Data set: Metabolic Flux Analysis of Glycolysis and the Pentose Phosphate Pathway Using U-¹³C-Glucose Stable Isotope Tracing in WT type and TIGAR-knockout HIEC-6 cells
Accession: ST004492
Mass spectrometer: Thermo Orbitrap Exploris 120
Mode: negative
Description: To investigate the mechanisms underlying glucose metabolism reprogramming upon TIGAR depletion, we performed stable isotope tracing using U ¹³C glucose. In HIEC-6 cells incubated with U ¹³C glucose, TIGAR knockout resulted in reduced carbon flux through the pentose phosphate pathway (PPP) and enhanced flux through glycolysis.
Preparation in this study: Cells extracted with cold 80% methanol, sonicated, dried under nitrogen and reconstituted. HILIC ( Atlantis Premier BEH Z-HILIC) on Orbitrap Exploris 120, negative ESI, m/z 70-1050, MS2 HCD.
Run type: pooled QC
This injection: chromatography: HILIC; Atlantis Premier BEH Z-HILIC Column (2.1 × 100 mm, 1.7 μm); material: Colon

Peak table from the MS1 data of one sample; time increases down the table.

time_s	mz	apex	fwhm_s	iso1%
130	665.2575	2.6e4	5	-
130	1001.1910	2.4e4	5	-
130	451.0847	2.3e4	4	-
130	894.1380	2.3e4	6	-
130	604.0784	2.2e4	6	46
130	797.1582	1.2e5	6	57
130	731.1283	7.5e4	5	66
130	597.1410	6.0e4	6	43
130	730.1316	5.8e4	5	-
130	879.1651	4.5e4	6	85
130	612.0993	2.9e4	6	-
130	1012.1479	2.6e4	4	-
130	613.1159	2.4e4	3	-
130	525.9857	2.2e4	6	-
130	705.0512	2.1e4	6	-
130	873.1447	2.1e4	6	55
131	527.0943	1.5e5	6	-
131	531.0667	4.3e4	6	30
131	973.1231	3.9e4	3	77
131	892.1196	3.9e4	6	-
131	626.0710	3.9e4	6	-
131	773.1083	3.8e4	7	-
131	625.0724	3.7e4	3	-
131	410.0806	3.5e4	8	-
131	623.0490	3.5e4	6	-
131	659.0163	2.4e4	6	-
131	772.1124	2.3e4	3	-
131	499.0210	2.3e4	4	35
131	503.0496	2.1e4	6	-
131	610.0972	1.4e5	6	-
131	692.1015	9.8e4	7	49
131	591.1242	4.4e4	6	37
131	708.0750	4.3e4	7	60
131	707.0776	3.4e4	6	-
131	895.1372	3.1e4	6	-
131	492.0833	3.0e4	4	-
131	790.0796	2.7e4	4	-
131	575.1474	2.4e4	6	45
131	673.1280	2.3e4	4	-
131	961.1668	2.3e4	6	-
